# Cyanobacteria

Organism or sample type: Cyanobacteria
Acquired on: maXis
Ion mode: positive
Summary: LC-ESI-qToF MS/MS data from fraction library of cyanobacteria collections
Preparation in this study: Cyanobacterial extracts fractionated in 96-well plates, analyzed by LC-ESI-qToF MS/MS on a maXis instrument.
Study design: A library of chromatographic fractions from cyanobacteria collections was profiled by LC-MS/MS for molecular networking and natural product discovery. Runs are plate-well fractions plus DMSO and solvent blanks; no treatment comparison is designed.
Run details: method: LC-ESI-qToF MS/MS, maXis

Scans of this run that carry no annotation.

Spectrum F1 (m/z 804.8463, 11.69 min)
m/z:
146.1167 147.1206 158.9758 191.9544 206.9791 226.9494 242.9240 257.0775 310.9170 336.9359 362.9321 362.9680 392.1965 397.2460 430.9103 447.8989 467.8331 498.9053 499.4218 500.9129 502.3617 541.8241 566.8882 567.8840 595.4493 633.4881 634.8803 660.7714 669.1937 692.7465 709.3964 770.8583 800.7224 801.6041 802.5312 802.7024
int:
7 10 11 8 10 51 9 8 7 8 17 8 7 8 23 9 8 41 13 10 10 10 15 9 7 8 16 9 9 8 11 8 10 9 9 100

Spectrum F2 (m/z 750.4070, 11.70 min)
m/z:
693.3478 709.3811 710.3845 711.3800 712.3832 713.3856 750.4055
int:
3 100 49 44 21 4 3

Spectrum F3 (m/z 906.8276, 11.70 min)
m/z:
158.9654 210.9060 226.9511 265.2599 271.3038 294.9438 315.2733 353.8197 362.9241 363.9355 399.2478 419.2247 430.9224 437.1680 441.3310 472.9958 492.2466 494.6561 498.9042 566.9044 567.8745 575.2593 592.8149 634.8828 636.8939 692.8144 702.8664 742.4100 756.4153 770.8489 774.8364 838.7624 838.8442 854.2932 904.5667 906.8195
int:
15 8 100 7 8 14 7 8 33 6 7 7 18 6 8 9 6 7 11 13 7 7 8 25 12 7 23 8 7 23 8 7 9 7 7 7

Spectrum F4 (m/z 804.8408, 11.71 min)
m/z:
146.1239 158.9576 226.9516 227.9526 268.9616 294.9352 308.8883 329.2376 336.9249 338.8895 362.9262 392.3147 397.2243 401.2666 420.8102 430.9146 431.9031 437.2471 498.9003 539.9123 565.7184 566.8932 567.8792 634.8718 634.9452 667.8607 673.9128 702.8483 709.3753 710.3698 760.7708 762.8004 770.8416 802.2322 802.7016 802.8412
int:
9 13 40 16 10 6 9 16 12 9 21 9 8 9 9 41 10 9 38 10 10 18 9 12 11 14 13 11 14 6 7 10 17 10 100 8

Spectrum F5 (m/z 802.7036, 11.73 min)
m/z:
90.9773 117.0886 158.9616 158.9852 200.9502 226.9498 227.0009 227.9501 285.0992 290.2776 294.9418 362.9223 363.9339 406.3336 417.1569 430.9084 431.9022 498.8955 499.8975 527.2469 552.0545 566.8899 571.3302 571.3798 634.8763 666.8047 702.8699 709.3806 710.4113 737.6857 738.0858 799.5620 799.7426 802.7037
int:
12 11 31 9 16 100 8 9 11 8 8 18 12 12 8 18 9 30 9 9 10 32 6 8 8 8 7 6 11 10 8 8 6 81

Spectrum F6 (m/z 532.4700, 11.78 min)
m/z:
131.0865 147.1196 158.9627 159.9708 172.1176 190.8698 226.9537 227.9623 236.8671 270.3185 279.2858 285.3015 294.9391 328.9218 336.8050 362.9301 363.9097 430.9133 466.3929 470.4463 489.8155 496.3362 506.6721 518.8132 529.3696 529.5609 530.4834 532.4702
int:
10 11 21 10 9 10 100 13 8 8 9 9 9 9 9 8 8 6 8 9 9 8 9 9 14 8 6 66

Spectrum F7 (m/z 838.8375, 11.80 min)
m/z:
139.0283 158.9642 226.9141 226.9519 227.9565 228.9514 242.9241 257.0348 292.8404 294.9393 298.0024 298.9308 329.2318 362.9225 430.9150 434.9240 438.1384 462.8615 498.8951 500.3698 524.8246 524.8594 546.4577 551.7558 566.8857 568.9424 630.8110 634.8706 634.9188 637.8841 702.8622 702.9677 703.0258 770.8575 836.7148 838.8378
int:
6 21 7 100 14 14 5 6 6 6 6 6 6 28 20 6 6 6 12 6 6 6 7 6 38 6 6 12 6 6 21 6 7 10 6 10

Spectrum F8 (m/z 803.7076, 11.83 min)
m/z:
145.0576 158.9632 192.1032 200.9530 226.9502 227.9464 243.9424 294.9404 296.3278 330.2506 352.8468 361.1008 362.9258 404.9026 415.2728 430.9126 431.9487 447.9111 498.9025 499.8974 507.5672 521.9174 566.8807 595.8035 609.5281 634.8781 636.8784 668.7144 733.6693 735.6329 736.4968 751.7092 787.7648 799.5450 801.6682 803.7021
int:
10 21 9 14 100 9 9 12 8 9 8 9 12 10 8 9 12 11 17 12 7 8 9 7 9 11 7 8 8 7 8 10 8 10 9 61

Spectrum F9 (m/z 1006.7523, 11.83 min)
m/z:
146.1118 158.9626 226.9503 227.9512 293.9309 294.9453 329.2134 349.9851 362.9243 362.9564 392.8232 423.3381 424.8547 452.5143 488.8652 494.5743 498.8925 499.4169 561.4656 634.8773 702.8661 703.8590 735.5195 740.3639 755.5059 756.4844 770.8494 828.7794 835.8248 853.5017 864.7958 901.7696 907.9542 936.2989 985.7910 1004.8480
int:
10 25 100 14 10 14 11 9 18 11 10 9 8 10 9 15 15 9 8 13 25 11 9 12 12 11 27 10 10 11 10 14 9 9 9 8

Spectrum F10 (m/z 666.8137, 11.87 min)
m/z:
106.9527 146.1193 149.0717 158.9626 201.8036 226.9519 227.9604 279.1925 294.9401 327.2236 337.8466 362.9271 376.0409 378.8985 385.7672 430.9160 443.0266 463.2259 491.3380 510.5656 510.8018 528.8709 531.4280 567.8847 600.9703 601.8683 634.8711 646.6461 663.3891 663.4464 663.5839 664.4213 664.4742 664.5687 664.7339 664.9398
int:
10 8 8 23 9 100 12 10 10 8 9 85 8 8 8 58 9 8 8 15 9 12 9 8 8 7 22 8 7 8 7 8 8 13 10 8

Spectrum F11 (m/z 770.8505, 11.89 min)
m/z:
147.1167 158.9637 164.1407 209.0802 219.0295 226.9513 227.9620 228.9641 262.0731 294.9465 360.9456 362.9254 401.2211 417.0085 430.9114 431.2701 441.2887 473.0733 474.0835 494.5713 498.8982 555.7595 566.8904 567.8972 634.8734 677.8757 700.6625 701.7271 702.8678 703.8583 729.0239 767.5564 767.6612 767.8101 768.8196 770.8555
int:
6 36 7 8 8 100 6 8 7 7 10 17 10 27 39 6 6 18 7 7 53 6 20 7 15 6 9 8 12 6 8 7 6 7 8 14

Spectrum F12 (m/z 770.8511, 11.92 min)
m/z:
108.0813 147.1130 158.9652 165.0906 226.9498 227.9508 228.9644 295.3006 328.1198 336.9317 345.1538 354.8871 360.9405 362.9237 366.7731 401.2150 417.0058 419.0042 430.9145 432.9248 473.0714 473.3329 474.1040 474.5760 494.0448 498.9013 499.8961 509.3306 517.4207 566.8874 580.4879 634.8797 634.8899 663.7872 702.8621 767.1096
int:
9 8 25 7 100 7 9 7 9 7 6 7 7 33 8 7 18 9 38 7 18 6 9 6 6 31 8 6 10 34 9 9 8 6 9 7

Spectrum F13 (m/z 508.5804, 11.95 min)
m/z:
216.9321 226.9475 242.9214 250.8897 255.2273 284.3107 305.8845 398.8431 441.2859 448.2452 471.8202 505.4454 505.5139 506.2646 506.5650 508.5817
int:
5 13 4 4 5 6 4 5 6 4 5 6 4 4 19 100

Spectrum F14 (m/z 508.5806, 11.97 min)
m/z:
107.9679 158.9660 216.9175 226.9496 255.2910 270.3230 371.1552 439.9534 441.3047 471.1073 481.5191 499.5030 505.3114 505.3561 505.5128 506.4625 506.5633 508.5794
int:
6 5 6 5 6 6 4 6 6 10 5 6 7 6 7 6 14 100

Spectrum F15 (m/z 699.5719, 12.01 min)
m/z:
73.8995 125.9441 158.9632 159.9701 226.9513 226.9854 277.1698 294.9384 311.2943 362.9245 374.2931 430.9126 431.9160 441.3187 461.2429 498.8982 499.9009 518.3849 522.5759 562.8661 566.8919 567.8920 628.9760 634.8146 634.8704 657.4079 660.8771 685.4366 696.5740 697.5773 697.6168 699.5722
int:
7 8 26 7 100 7 7 7 7 27 7 55 10 6 7 18 10 6 7 7 10 6 7 6 9 7 7 10 7 7 11 89

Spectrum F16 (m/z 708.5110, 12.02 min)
m/z:
216.9224 226.9529 227.9567 237.1082 242.9293 346.1563 383.1305 404.9140 406.8828 417.2091 437.3544 437.8832 439.2003 440.2109 495.2662 496.2651 497.2737 498.2739 504.9647 551.3262 552.3330 553.3312 607.3880 608.3970 609.4028 656.4182 662.1366 663.4483 664.3831 664.4566 665.4521 674.4230 676.9167 705.4686 706.5188 708.5053
int:
8 17 7 7 6 7 6 7 9 7 6 12 34 19 100 59 17 9 8 83 33 10 22 21 7 8 7 97 6 48 17 7 6 18 6 82

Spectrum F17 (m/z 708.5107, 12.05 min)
m/z:
147.1193 158.9671 226.9498 301.1764 337.9341 383.1411 420.8851 430.9162 439.2017 440.1981 495.2661 495.3459 496.2693 497.2682 498.2763 551.3293 552.3355 554.3384 607.3947 608.3903 663.4526 663.6039 664.4557 664.7306 665.4631 686.1307 687.4754 704.4084 705.1401 705.4755 706.1406 706.5238 706.6611 708.5098
int:
3 3 4 3 2 4 2 4 14 11 53 3 18 3 2 29 20 3 20 7 100 2 34 2 8 2 3 3 2 4 2 3 2 89

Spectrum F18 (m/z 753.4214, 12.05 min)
m/z:
158.9728 226.9545 302.9705 362.9248 366.8195 430.9213 565.7708 566.9171 663.4534 664.9633 685.1821 685.4359 685.5177 685.5634 686.4398 687.4394 688.4486 693.3474 694.3821 709.3818 710.3788 711.3802 712.3806 713.3972 726.4524 732.7970 734.3981 750.5264 753.4205
int:
2 2 2 3 2 2 2 2 2 2 2 100 2 2 46 20 2 2 2 14 10 21 4 2 2 2 2 3 16

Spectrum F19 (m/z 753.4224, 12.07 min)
m/z:
158.9712 264.2723 684.1562 685.4362 686.4370 687.3496 687.4420 704.4384 709.3799 710.3834 711.3805 712.3821 713.3717 727.4529 753.4281
int:
2 2 2 100 50 2 12 3 12 9 11 4 3 3 11

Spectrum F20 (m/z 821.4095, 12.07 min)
m/z:
157.1013 158.0989 158.9678 161.1076 163.0870 164.1231 164.1435 226.9510 294.9432 430.9149 488.8746 489.8212 498.8944 502.8750 504.3713 515.9016 676.4214 684.9217 685.1963 685.4346 685.5991 685.6407 686.1480 686.3184 686.4388 686.8460 687.4374 688.4232 692.8358 702.9255 703.4299 706.8570 714.7687 726.4773 727.4598 819.6470
int:
3 2 2 13 3 2 2 9 3 5 2 2 2 2 2 2 2 2 2 100 2 2 2 2 46 2 15 3 2 2 3 2 2 2 2 2

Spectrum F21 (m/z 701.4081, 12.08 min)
m/z:
158.9654 226.9504 269.2556 294.9369 301.2408 362.9271 364.9312 430.9141 431.9119 495.2675 498.8982 552.3336 566.8835 570.4150 634.8669 672.4467 685.4409 686.4321 697.5558 698.5684 698.6442 698.9681 699.3682 699.5728 701.4072
int:
40 89 6 11 8 22 7 98 21 6 39 5 18 6 10 7 8 11 5 6 7 7 8 53 100

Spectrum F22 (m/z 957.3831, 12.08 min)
m/z:
158.9645 160.9690 226.9499 227.9519 291.1942 292.9255 293.1406 294.9398 295.9719 297.1476 297.2505 300.2296 301.1718 311.2963 362.9256 363.9282 480.5090 481.5138 491.8893 558.8802 568.3871 624.3692 685.4358 685.6876 686.4400 687.4430 726.4747 741.7030 763.8566 771.8370 787.8663 787.9389 821.3933 822.4174 893.8867 957.3864
int:
52 8 100 7 8 7 17 85 8 8 8 9 8 7 13 7 8 8 8 11 7 8 37 8 32 12 7 7 9 9 8 9 12 8 7 20

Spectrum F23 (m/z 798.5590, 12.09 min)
m/z:
95.9996 121.0938 122.0813 133.0733 134.1138 136.1111 136.1428 137.1114 138.0888 138.1076 158.9697 174.9358 222.1218 226.9523 275.0111 294.9402 320.8707 463.2641 466.8265 468.9015 481.8895 488.8746 495.2594 498.8936 524.8229 566.9029 569.3223 660.7842 663.4809 685.4342 686.4376 687.4529 726.4372 730.8265 770.8544 794.5900
int:
8 5 5 14 9 100 10 9 11 5 9 5 5 11 5 6 5 5 5 7 6 8 6 9 5 5 6 5 6 25 15 7 5 5 5 5

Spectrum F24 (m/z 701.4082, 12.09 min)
m/z:
146.9089 158.9635 159.9650 226.9496 227.9580 263.1822 294.9392 294.9754 362.9227 363.9611 368.9025 378.2425 389.2566 394.3346 400.9626 430.9120 431.9129 432.9135 445.3318 468.9388 498.8969 499.9101 526.3224 538.9124 566.8862 569.4724 575.8594 634.8723 653.0107 669.4543 686.4315 698.4924 699.4238 699.5704 699.7028 701.4077
int:
3 14 2 66 3 3 6 3 23 3 2 3 3 3 4 65 8 4 3 3 22 3 4 3 12 3 3 6 3 3 2 4 4 27 3 100

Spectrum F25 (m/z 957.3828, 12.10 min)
m/z:
90.9809 158.9646 226.7905 226.9501 290.1414 291.1480 292.1382 292.1620 293.1651 294.1726 294.2921 294.9388 295.1489 297.2338 298.3108 299.3498 311.2917 312.9549 337.8745 362.9177 374.1852 447.9018 471.1783 480.5161 481.3201 498.8957 574.2653 599.2565 652.8785 685.1904 685.4350 686.4332 907.5205 927.8327 953.6763 957.3853
int:
9 19 9 100 7 7 8 10 7 8 8 55 8 10 7 11 8 8 9 7 8 8 8 21 10 7 7 9 8 9 44 36 7 7 7 20

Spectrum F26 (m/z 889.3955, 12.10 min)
m/z:
90.9752 158.9633 159.9751 176.9416 211.1368 216.9252 224.1427 225.1360 226.9502 228.0211 228.1172 228.9553 229.0712 230.1398 267.1361 426.2867 459.3298 498.9045 524.8258 557.7967 626.8412 685.4347 686.4347 686.5091 789.1771 817.7846 819.6583 885.7620 885.8275 887.8423
int:
6 30 5 7 5 5 6 6 100 6 6 5 7 5 8 5 5 5 5 5 5 23 10 5 6 6 5 5 4 5

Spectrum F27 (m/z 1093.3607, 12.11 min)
m/z:
99.0398 158.9637 159.9701 226.9506 227.9482 256.0407 294.9357 299.0744 318.8732 362.9226 363.9460 425.2888 427.2972 427.3376 428.3480 428.4798 430.9105 431.9178 432.9082 434.3002 635.8830 651.5621 685.4378 685.5655 686.4354 702.8628 766.3480 768.4928 853.7209 859.8262 992.4805 1024.7496 1044.1821 1050.7332 1059.3506 1091.8549
int:
9 20 8 62 14 7 7 9 10 21 8 7 12 8 11 9 100 7 8 11 9 8 29 7 17 13 8 9 7 8 11 10 8 8 8 8

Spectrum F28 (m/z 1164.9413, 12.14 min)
m/z:
128.9820 158.9658 226.9477 313.1874 362.9239 378.8969 401.9595 430.9098 495.5645 496.5710 498.8994 499.9036 500.9294 504.4546 505.3088 607.2637 634.8510 685.4323 685.5403 686.0659 686.4368 687.4421 702.8672 703.4271 703.8945 727.4789 745.3693 804.8298 814.4642 833.7816 834.0690 838.8177 1012.7477 1033.7637 1100.2775 1164.9375
int:
3 5 18 3 10 4 4 13 3 4 40 6 3 3 3 4 3 100 6 4 42 13 3 4 3 3 3 3 3 5 3 5 3 3 4 21

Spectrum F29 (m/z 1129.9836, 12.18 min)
m/z:
173.1216 226.9477 227.9498 308.9971 344.9291 378.9100 379.9102 419.8408 430.9187 431.9450 453.8666 459.1226 462.2111 464.5262 466.5355 467.5372 468.5461 469.3444 470.2172 486.2292 498.9153 507.1264 522.8644 524.8345 566.8831 634.8821 660.7976 685.4365 686.4283 790.9479 804.8284 1012.7263 1033.2301 1041.7244 1042.8030 1071.0471
int:
5 8 5 4 4 5 6 6 9 6 5 6 6 6 100 39 19 10 5 4 5 5 5 5 7 4 5 7 5 5 6 5 6 6 5 5

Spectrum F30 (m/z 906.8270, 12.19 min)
m/z:
90.9774 158.9660 226.9516 227.0102 227.9547 241.0449 249.1115 249.1567 285.1534 294.9398 360.9576 362.9262 364.9249 379.9916 430.9110 498.9010 500.9134 520.2455 550.2891 566.8832 575.2618 618.4703 633.4686 634.8726 635.2816 661.2968 662.3128 676.8877 702.8640 746.2744 770.8478 838.6653 840.8570 903.5674 903.6937 904.5571
int:
6 10 100 7 11 7 6 13 6 20 5 24 9 7 20 13 6 17 5 19 6 6 6 32 5 6 5 6 21 6 21 6 8 22 7 5

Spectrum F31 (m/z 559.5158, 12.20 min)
m/z:
135.1160 137.1596 158.9626 185.1687 226.9510 284.8107 294.9594 332.8895 420.8967 518.7900 526.3289 545.4999 555.4932 556.8262 557.0991 557.4928 559.5145
int:
10 6 9 7 15 6 6 6 10 9 7 6 7 7 6 6 100

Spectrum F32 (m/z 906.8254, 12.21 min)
m/z:
158.9634 200.9592 226.9514 294.9416 362.9296 430.9111 460.2217 460.2581 461.2339 492.2574 493.2566 498.9084 505.2184 515.2594 519.2364 520.2459 521.2665 530.2728 534.2584 547.2637 548.2811 566.8899 567.2402 575.2502 576.2776 606.2802 607.3253 634.8767 702.8652 703.3513 770.8555 772.8392 826.5485 838.8286 903.5659 904.5640
int:
13 9 100 15 39 27 19 8 12 15 11 17 12 13 31 22 15 10 12 10 13 14 8 10 9 25 11 42 31 10 30 13 12 15 67 36

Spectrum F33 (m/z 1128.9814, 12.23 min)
m/z:
158.9647 159.9633 216.9262 226.9515 243.7755 246.0271 283.1172 294.9385 318.8889 362.9252 379.9260 431.9102 447.9418 461.2706 462.8493 464.5121 465.8514 466.5348 467.3057 467.5403 468.5454 498.9000 515.8933 566.8878 634.8174 663.4715 685.4396 940.7890 1058.7855 1059.1426 1073.7333 1081.7634 1105.6564 1105.9277 1124.7852 1128.9862
int:
9 7 8 26 7 8 6 24 7 8 11 7 10 7 7 6 7 100 7 41 7 7 15 8 6 6 9 7 6 7 7 7 7 7 6 7

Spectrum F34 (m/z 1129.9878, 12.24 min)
m/z:
197.9653 226.9512 294.9403 379.9189 407.0926 421.8983 447.8989 456.8222 462.8656 466.3921 466.5355 467.5387 468.5369 468.6882 471.0976 498.9060 518.6945 524.8116 583.8696 685.4327 686.4172 688.4420 714.7525 747.6935 763.5429 838.8260 855.8745 908.8248 974.7808 991.7625 991.8126 1014.2397 1022.1656 1059.6517 1103.2469 1110.8624
int:
8 15 6 8 6 6 5 6 7 9 100 40 19 8 6 6 6 6 6 9 7 6 5 6 6 10 9 6 6 6 8 6 6 6 6 7

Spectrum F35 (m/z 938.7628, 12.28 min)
m/z:
158.9613 183.1290 226.9514 228.9508 272.1989 274.0936 277.1451 277.1798 278.2080 329.2418 334.1752 336.9388 362.9293 363.9272 366.8986 423.2351 430.9145 498.8950 506.2535 556.2938 566.8925 567.8827 624.8848 634.8760 699.2768 702.8603 705.2051 728.7921 770.8475 774.9511 802.6873 803.7216 838.8471 846.4387 873.9022 936.5620
int:
23 8 100 8 10 10 19 17 10 12 10 9 22 9 9 9 15 22 9 10 25 9 10 10 10 14 10 9 16 8 12 9 9 9 9 8

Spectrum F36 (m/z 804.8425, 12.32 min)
m/z:
100.1143 139.0913 146.1175 147.1240 158.9634 226.9512 227.0696 279.2349 284.9073 294.9480 338.0248 362.9318 430.9119 464.2145 498.9053 499.9025 502.9810 520.5627 530.8407 534.4819 566.8932 574.1752 634.8748 663.4486 670.8358 702.8610 734.7941 770.8508 788.7362 801.5112 801.6701 802.5240 802.7071 802.8286
int:
9 5 100 10 10 28 5 5 7 9 5 11 18 5 11 7 4 5 6 5 10 4 10 4 4 5 3 4 5 3 3 4 57 4

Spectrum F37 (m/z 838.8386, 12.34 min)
m/z:
158.1926 158.9626 175.1167 175.1483 175.8787 178.1401 200.9637 226.9132 226.9500 227.0062 227.9601 294.9361 343.1518 362.9237 364.9335 365.2986 371.1764 430.9120 431.9111 437.1748 471.0915 498.8890 499.9028 566.8878 567.8846 568.8780 573.1921 634.8691 685.4294 702.8611 703.8550 706.5842 710.8229 770.8458 797.7147 838.8459
int:
5 20 8 5 6 5 5 6 100 6 5 10 6 19 5 5 5 19 7 6 5 6 6 27 9 5 8 13 7 29 6 6 5 21 5 15

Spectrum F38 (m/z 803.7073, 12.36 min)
m/z:
90.9732 135.1131 137.1053 142.1189 146.1169 147.1193 158.9660 226.9481 227.9552 242.9288 244.0162 331.2413 352.8419 362.9188 363.1638 383.1389 411.9281 423.1935 429.1758 430.9141 498.9029 499.9211 515.8948 559.8615 566.8860 567.8723 634.8788 634.9541 702.8799 704.8709 735.5604 758.8777 768.6078 770.8841 800.4657 803.7068
int:
8 7 6 6 100 16 6 42 6 5 6 6 5 13 6 6 6 5 6 18 11 7 6 7 11 6 7 6 11 7 6 8 6 7 6 28

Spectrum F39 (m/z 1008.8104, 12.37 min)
m/z:
90.9751 226.9512 227.9697 235.1291 249.1417 347.1859 362.7467 362.9337 363.9193 399.2025 420.8833 430.9127 454.8996 466.5345 530.5447 566.8879 680.7580 685.4032 702.8568 703.8531 704.8604 728.3449 736.8672 838.8284 870.7910 878.7084 907.8125 938.2518 940.2586 941.3636 947.6945 964.5817 974.8452 1004.6933 1006.2065 1008.8031
int:
19 83 36 21 19 30 22 49 21 28 24 100 23 33 26 46 24 27 49 21 22 22 24 57 24 21 20 29 26 23 20 27 41 21 21 37

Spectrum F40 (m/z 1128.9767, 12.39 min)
m/z:
158.9650 218.9263 226.9514 295.9404 311.9315 362.9312 369.0941 382.0380 404.9022 430.9165 441.3135 446.8961 447.9022 466.3912 466.5320 467.1738 467.5365 468.5416 515.7422 557.3790 570.8511 609.2916 685.4184 702.8633 727.4443 736.0154 797.9748 805.3626 850.7236 1001.7578 1011.8052 1012.7512 1040.1931 1089.7671 1127.0383 1128.9806
int:
6 5 21 5 6 10 6 4 5 11 5 5 9 5 100 7 41 9 5 5 5 5 5 5 6 5 5 5 5 6 6 5 6 5 6 14
